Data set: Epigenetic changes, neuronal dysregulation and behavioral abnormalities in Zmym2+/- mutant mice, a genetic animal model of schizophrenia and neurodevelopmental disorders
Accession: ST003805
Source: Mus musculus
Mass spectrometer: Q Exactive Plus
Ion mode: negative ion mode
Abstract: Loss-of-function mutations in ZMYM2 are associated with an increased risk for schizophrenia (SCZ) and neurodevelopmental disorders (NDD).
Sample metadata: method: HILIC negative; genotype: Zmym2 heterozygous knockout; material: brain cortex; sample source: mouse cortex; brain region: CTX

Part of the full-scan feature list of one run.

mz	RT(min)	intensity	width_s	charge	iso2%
173.105	4.40	2.9e6	8	-	-
141.017	4.41	1.3e7	14	-	-
186.974	4.41	3.0e6	10	-	-
168.963	4.41	1.5e6	10	-	-
154.948	4.44	8.5e6	3	1	-
89.024	4.46	1.9e6	8	-	-
239.115	4.49	9.0e6	6	1	-
273.038	4.51	4.5e7	6	1	2
195.051	4.54	2.1e6	8	-	-
154.948	4.55	6.3e6	2	-	-
173.009	4.56	5.7e6	7	1	1
142.999	4.56	1.6e6	5	-	-
141.017	4.58	1.4e7	2	-	-
154.948	4.58	8.7e6	4	-	-
225.100	4.59	4.2e6	6	1	-
151.026	4.61	1.2e7	2	-	-
186.974	4.61	2.6e6	12	1	8
151.026	4.63	1.8e7	1	-	-
141.017	4.64	1.5e7	18	-	-
172.958	4.64	9.0e6	16	-	-
154.948	4.64	8.6e6	10	-	-
151.026	4.66	2.9e7	2	-	-
151.026	4.70	4.8e7	3	1	-
151.026	4.74	6.4e7	4	-	-
151.026	4.79	7.9e7	2	1	-
108.020	4.79	1.9e6	8	-	-
152.030	4.84	4.1e6	2	1	-
173.009	4.93	8.4e6	12	1	-
142.999	4.93	2.2e6	11	-	-
154.948	4.95	3.2e6	4	-	-
168.028	4.99	1.5e6	2	-	-
146.046	5.02	3.5e7	1	-	-
102.056	5.02	1.6e7	2	-	-
88.040	5.03	4.1e6	2	-	-
139.015	5.04	2.5e6	8	-	-
146.046	5.04	1.0e8	1	-	-
337.064	5.06	2.1e6	5	1	3
168.028	5.06	7.0e6	7	1	-
102.056	5.07	6.0e7	3	-	-
315.081	5.07	5.5e6	4	-	-
88.040	5.08	3.8e7	1	-	-
146.046	5.08	1.7e8	3	1	-
128.035	5.08	5.9e7	5	1	-
88.040	5.08	4.5e7	1	-	-
103.059	5.08	2.6e6	5	1	-
301.066	5.09	5.0e6	5	-	-
88.040	5.10	5.0e7	1	-	-
132.030	5.11	1.3e8	5	1	1
88.040	5.11	5.8e7	1	1	-
115.004	5.11	1.7e7	5	1	1
114.020	5.11	5.6e6	5	-	-
71.014	5.11	2.0e6	4	-	-
88.040	5.13	5.3e7	1	1	-
287.050	5.13	5.1e6	4	1	2
139.015	5.16	2.3e6	75	-	-
154.948	5.17	2.4e6	2	-	-
173.009	5.19	4.3e6	33	-	-
154.948	5.19	3.2e6	1	-	-
145.098	5.22	4.6e6	10	-	-
154.948	5.27	3.9e6	5	-	-
154.948	5.32	3.8e6	3	-	-
98.972	5.36	6.0e6	11	-	-
154.948	5.38	4.2e6	2	1	-
154.948	5.43	4.3e6	2	-	-
154.948	5.46	4.3e6	2	-	-
98.972	5.47	3.7e6	1	-	-
154.948	5.47	4.2e6	1	-	-
154.948	5.56	4.6e6	5	-	-
154.948	5.58	4.6e6	2	-	-
154.948	5.68	5.1e6	4	-	-
154.948	5.74	5.2e6	3	-	-
76.970	5.77	1.4e6	2	-	-
154.948	5.83	5.2e6	2	-	-
154.948	5.88	5.3e6	3	-	-
154.948	5.92	5.5e6	3	-	-
154.948	5.95	5.8e6	2	1	-
154.948	6.00	5.6e6	2	-	-
168.043	6.02	5.9e6	11	-	-
154.948	6.03	5.6e6	3	-	-
154.948	6.10	5.8e6	3	-	-
154.948	6.12	5.9e6	1	-	-
154.948	6.14	5.9e6	2	-	-
76.970	6.15	1.5e6	3	-	-
154.948	6.21	6.3e6	3	-	-
154.948	6.22	6.4e6	3	-	-
76.970	6.23	1.5e6	2	-	-
172.958	6.33	7.8e6	78	-	-
154.948	6.33	6.4e6	5	-	-
76.970	6.34	1.5e6	7	-	-
154.948	6.38	6.1e6	2	-	-
154.948	6.42	6.0e6	2	-	-
78.959	6.43	2.3e6	1	-	-
88.040	6.44	3.9e6	2	-	-
174.041	6.45	2.9e7	2	-	-
76.970	6.45	1.5e6	4	-	-
156.030	6.45	2.0e6	2	-	-
78.959	6.46	6.4e6	2	-	-
188.057	6.48	4.8e6	4	-	-
88.040	6.49	1.3e7	2	-	-
78.959	6.49	8.6e6	3	-	-
114.020	6.50	1.1e7	2	-	-
140.012	6.50	8.9e6	5	-	-
156.030	6.52	1.0e7	2	-	-
71.014	6.53	2.2e6	2	-	-
88.040	6.53	3.7e7	1	1	-
115.004	6.53	1.7e7	2	-	-
114.020	6.55	2.5e7	3	-	-
176.045	6.55	3.0e6	3	-	-
174.041	6.56	3.1e8	3	-	-
88.040	6.56	4.1e7	1	-	-
156.030	6.56	1.5e7	2	-	-
130.051	6.57	1.0e8	7	1	-
88.040	6.57	5.3e7	3	1	-
156.030	6.57	2.0e7	4	-	-
112.040	6.57	8.9e6	6	-	-
71.014	6.57	3.0e6	5	-	-
132.030	6.57	2.9e6	7	1	-
96.993	6.57	2.1e6	5	1	-
174.041	6.57	4.0e8	4	1	1
114.020	6.57	3.3e7	4	1	-
115.004	6.57	2.3e7	5	1	1
173.818	6.57	1.9e6	6	-	-
387.045	6.58	1.7e6	4	-	-
96.993	6.60	1.6e6	2	-	-
88.040	6.61	3.9e7	1	-	-
174.051	6.61	1.8e6	6	-	-
161.046	6.62	1.9e6	8	1	-
78.959	6.62	1.5e6	4	-	-
88.040	6.63	2.4e7	2	-	-
133.014	6.63	1.4e6	1	-	-
154.948	6.65	5.4e6	7	-	-
147.030	6.66	9.2e6	4	1	1
129.019	6.66	7.6e6	4	1	-
135.030	6.66	1.5e6	2	-	-
73.030	6.69	2.1e6	3	1	-
115.004	6.69	1.3e7	2	-	-
89.024	6.70	2.7e6	3	-	-
71.014	6.70	2.5e6	3	-	-
117.019	6.71	4.9e6	5	1	1
73.030	6.71	2.6e6	2	1	-
115.004	6.72	3.2e7	2	-	-
134.018	6.72	2.6e6	2	-	-
135.030	6.72	3.5e6	5	1	1
115.004	6.76	5.7e7	2	-	-
71.014	6.76	6.8e6	4	1	-
133.014	6.77	1.1e8	6	1	1
115.004	6.77	6.2e7	3	1	1
89.024	6.77	6.3e6	6	1	-
72.993	6.77	2.8e6	5	-	-
71.014	6.79	6.2e6	2	-	-
72.993	6.80	2.0e6	1	1	-
154.948	6.88	5.1e6	8	-	-
154.948	6.93	5.1e6	3	-	-
154.948	6.94	5.2e6	4	-	-
154.948	7.01	5.0e6	1	-	-
175.043	7.01	3.1e6	68	-	-
154.948	7.04	5.0e6	2	1	-
156.991	7.05	3.6e6	71	1	-
154.948	7.08	5.1e6	3	-	-
154.948	7.13	4.9e6	1	-	-
154.948	7.15	4.8e6	2	-	-
96.970	7.16	2.6e6	2	-	-
96.970	7.18	2.3e6	4	-	-
78.959	7.19	3.7e6	3	-	-
78.959	7.22	8.3e6	1	-	-
96.960	7.22	3.4e6	1	-	-
96.970	7.24	1.8e6	1	1	2
78.959	7.24	9.5e6	1	1	-
154.948	7.24	4.1e6	2	-	-
110.985	7.24	3.8e6	5	1	1
96.960	7.24	3.1e6	4	-	-
78.959	7.25	9.0e6	2	-	-
96.970	7.25	1.9e6	3	-	-
259.023	7.26	6.9e6	10	1	2
154.948	7.34	5.4e6	6	-	-
154.948	7.35	5.5e6	1	-	-
154.948	7.38	5.8e6	3	-	-
154.948	7.44	5.7e6	3	-	-
154.948	7.50	5.9e6	2	1	-
121.030	7.50	2.6e6	6	1	1
154.948	7.54	6.1e6	3	-	-
154.948	7.65	6.4e6	8	-	-
154.948	7.70	6.0e6	1	-	-
154.948	7.73	6.3e6	2	-	-
154.948	7.75	6.4e6	2	-	-
154.948	7.83	6.8e6	1	-	-
154.948	7.86	7.1e6	1	-	-
172.958	7.86	9.6e6	79	1	7
78.959	7.88	1.6e6	2	-	-
154.948	7.90	7.0e6	2	-	-
78.959	7.93	7.7e6	2	-	-
78.959	7.95	1.9e7	1	-	-
96.970	7.95	1.4e7	2	-	-
88.988	7.98	1.8e6	2	1	-
96.970	7.98	2.6e7	2	-	-
78.959	8.01	4.4e7	4	-	-
78.959	8.03	4.8e7	1	-	-
96.969	8.03	4.1e7	5	1	1
174.947	8.03	9.2e6	9	-	-
176.936	8.03	9.2e6	6	-	-
194.947	8.03	3.7e6	6	1	2
168.991	8.03	2.6e6	6	1	-
236.903	8.03	2.2e6	6	-	-
232.903	8.03	1.9e6	8	-	-
158.926	8.03	1.6e6	6	-	-
78.959	8.06	4.4e7	4	-	-
154.948	8.07	3.2e6	1	-	-
234.914	8.08	3.8e6	9	-	-
261.073	8.08	1.8e6	4	1	2
88.988	8.08	1.6e6	2	-	-
154.948	8.12	4.8e6	3	-	-
128.035	8.13	1.8e6	1	-	-
154.948	8.15	5.8e6	2	-	-
128.035	8.17	2.1e6	2	-	-
285.073	8.17	1.6e7	6	1	2
78.959	8.17	9.7e6	1	-	-
303.084	8.17	8.1e6	8	-	-
78.959	8.18	1.2e7	4	-	-
96.970	8.18	7.3e6	5	-	-
154.948	8.18	6.6e6	3	-	-
128.035	8.18	1.8e6	2	1	-
154.948	8.23	7.2e6	2	-	-
78.959	8.24	6.5e6	9	-	-
154.948	8.28	8.1e6	3	1	-
96.969	8.28	3.0e6	2	-	-
96.970	8.30	2.9e6	10	-	-
154.948	8.31	8.3e6	2	1	-
154.948	8.35	8.5e6	2	-	-
78.959	8.38	2.8e6	4	-	-
154.948	8.40	8.3e6	2	-	-
78.959	8.45	2.2e6	2	-	-
154.948	8.45	8.8e6	1	1	-
172.958	8.48	1.2e7	23	1	7
78.959	8.48	2.0e6	2	-	-
78.959	8.51	1.7e6	3	-	-
154.948	8.59	1.0e7	7	-	-
154.948	8.64	1.0e7	4	-	-
111.009	8.69	1.6e6	2	-	-
154.948	8.69	1.1e7	2	1	-
111.009	8.71	3.8e6	1	1	-
76.970	8.72	1.4e6	2	-	-
87.009	8.74	1.8e6	2	-	-
111.009	8.74	1.0e7	2	1	-
87.009	8.77	5.3e6	2	-	-
111.009	8.78	2.8e7	2	1	-
191.020	8.79	7.0e7	5	1	1
87.009	8.79	7.1e6	2	-	-
173.009	8.79	3.0e6	6	-	-
111.009	8.81	3.5e7	2	1	1
129.019	8.81	4.5e6	6	-	-
85.030	8.81	3.6e6	6	1	-
154.948	8.89	1.1e7	11	1	-
154.948	8.91	1.1e7	2	1	-
154.948	8.96	1.2e7	4	1	-
85.030	8.96	1.9e6	4	1	1
129.019	8.98	1.7e6	6	-	-
196.976	9.00	4.2e6	5	1	4
152.987	9.00	1.5e6	4	1	2
94.981	9.01	1.5e6	2	-	-
154.948	9.02	1.2e7	3	1	-
94.981	9.04	1.5e6	4	-	-
154.948	9.06	1.1e7	1	-	-
154.948	9.12	1.2e7	4	-	-
172.958	9.14	1.6e7	32	1	-
172.958	9.16	1.6e7	2	-	-
94.981	9.16	1.5e6	3	-	-
154.948	9.22	1.2e7	4	-	-
172.958	9.28	1.7e7	6	-	-
154.948	9.28	1.3e7	2	-	-
154.948	9.33	1.2e7	2	1	-
172.958	9.36	1.7e7	3	-	-
154.948	9.36	1.3e7	3	-	-
172.958	9.44	1.8e7	5	-	-
154.948	9.44	1.4e7	4	-	-
154.948	9.48	1.3e7	2	-	-
172.958	9.49	1.8e7	3	1	-
154.948	9.55	1.4e7	4	-	-
76.970	9.56	1.4e6	3	-	-
172.958	9.58	1.8e7	4	1	-
173.958	9.58	1.8e6	55	-	-
94.981	9.60	1.4e6	3	-	-
94.981	9.63	1.5e6	1	-	-
172.958	9.64	1.9e7	6	-	-
154.948	9.64	1.5e7	2	-	-
94.981	9.65	1.6e6	1	-	-
94.981	9.68	1.4e6	2	-	-
154.948	9.69	1.4e7	2	1	-
76.970	9.70	1.5e6	2	-	-
94.981	9.70	1.5e6	2	-	-
172.958	9.72	1.8e7	2	-	-
154.948	9.72	1.4e7	2	1	-
94.981	9.74	1.5e6	2	-	-
172.958	9.77	1.9e7	5	-	-
154.948	9.80	1.4e7	6	-	-
302.052	9.81	1.7e6	4	1	2
94.981	9.81	1.5e6	1	-	-
338.989	9.82	2.4e6	6	1	3
94.981	9.87	1.5e6	4	-	-
172.958	9.89	1.9e7	2	-	-
155.947	9.89	1.5e6	61	-	-
172.958	9.94	2.0e7	9	-	-
76.970	10.04	1.5e6	7	-	-
154.947	10.04	1.6e7	2	-	-
94.981	10.06	1.5e6	5	-	-
172.958	10.08	2.1e7	8	-	-
94.981	10.15	1.5e6	4	-	-
154.948	10.17	1.5e7	2	-	-
94.981	10.18	1.5e6	1	-	-
94.981	10.20	1.5e6	1	-	-
94.981	10.21	1.5e6	2	-	-
172.958	10.25	2.2e7	9	-	-
154.948	10.30	1.7e7	10	-	-
94.981	10.32	1.5e6	2	-	-
76.970	10.32	1.5e6	5	-	-
172.958	10.38	2.2e7	3	1	-
154.948	10.38	1.7e7	3	-	-
94.981	10.39	1.5e6	4	-	-
154.948	10.41	1.7e7	1	1	-
172.958	10.44	2.3e7	4	-	-
154.948	10.47	1.7e7	4	-	-
94.981	10.49	1.6e6	3	-	-
172.958	10.49	2.3e7	8	-	-
76.970	10.54	1.5e6	2	-	-
94.981	10.54	1.6e6	2	-	-
94.981	10.57	1.5e6	1	-	-
154.948	10.57	1.7e7	6	-	-
94.981	10.60	1.5e6	2	-	-
94.981	10.62	1.5e6	4	-	-
172.958	10.64	2.3e7	4	-	-
154.948	10.69	1.7e7	2	-	-
94.981	10.73	1.5e6	5	-	-
154.948	10.75	1.8e7	5	1	-
174.955	10.78	1.6e6	104	-	-
94.981	10.80	1.5e6	4	-	-
172.958	10.82	2.4e7	13	-	-
154.948	10.82	1.8e7	6	-	-
173.958	10.82	2.4e6	80	-	-
94.981	10.92	1.5e6	5	-	-
172.958	10.96	2.3e7	2	-	-
94.981	10.97	1.4e6	3	-	-
173.958	11.09	2.5e6	19	-	-
76.970	11.13	1.5e6	2	-	-
154.948	11.17	1.8e7	3	-	-
172.958	11.21	2.5e7	4	-	-
154.948	11.24	1.9e7	4	1	-
154.948	11.30	1.9e7	6	1	-
94.981	11.30	1.4e6	4	-	-
172.958	11.40	2.6e7	12	-	-
154.947	11.40	1.9e7	12	-	-
94.981	11.40	1.5e6	3	-	-
94.981	11.43	1.5e6	6	-	-
94.981	11.55	1.5e6	4	-	-
94.981	11.64	1.5e6	3	-	-
154.948	11.69	1.9e7	2	-	-
94.981	11.69	1.5e6	6	-	-
154.948	11.73	1.9e7	6	-	-
94.981	11.77	1.5e6	4	-	-
172.958	11.78	2.6e7	5	-	-
155.947	11.80	2.1e6	148	-	-
173.958	11.81	2.7e6	39	-	-
172.958	11.82	2.6e7	4	1	-
154.948	11.82	2.0e7	3	-	-
175.043	11.82	2.6e6	35	-	-
172.958	11.93	2.6e7	8	1	-
154.948	11.93	2.0e7	7	1	-
173.958	11.93	2.5e6	9	-	-
154.948	11.99	1.8e7	1	-	-
172.958	12.03	2.4e7	2	-	-
154.948	12.03	1.8e7	3	-	-
172.958	12.10	2.5e7	4	-	-
154.948	12.10	1.9e7	4	-	-
173.958	12.12	2.6e6	12	-	-
154.948	12.16	2.0e7	7	1	-
94.981	12.21	1.5e6	5	-	-
154.947	12.30	2.0e7	4	-	-
94.981	12.30	1.5e6	4	-	-
76.970	12.33	1.5e6	1	-	-
154.948	12.40	1.9e7	2	-	-
172.958	12.49	2.7e7	22	-	-
154.948	12.49	2.0e7	4	-	-
154.948	12.56	2.1e7	9	-	-
172.958	12.65	2.6e7	9	1	-
94.981	12.72	1.5e6	3	-	-
175.043	12.77	2.6e6	45	-	-
172.958	12.77	2.7e7	8	-	-
154.947	12.77	2.1e7	5	1	-
173.958	12.77	2.7e6	38	-	-
174.955	12.77	1.9e6	112	-	-
154.947	12.80	1.9e7	2	-	-
154.948	12.83	1.9e7	3	-	-
94.981	12.85	1.5e6	3	-	-
173.958	12.91	2.7e6	6	-	-
94.981	12.91	1.5e6	2	-	-
172.958	12.94	2.7e7	5	-	-
154.948	12.95	2.0e7	2	-	-
154.948	13.02	1.8e7	1	-	-
94.981	13.06	1.5e6	5	-	-
154.948	13.07	2.1e7	5	1	-
154.948	13.16	1.9e7	6	-	-
94.981	13.22	1.5e6	2	-	-
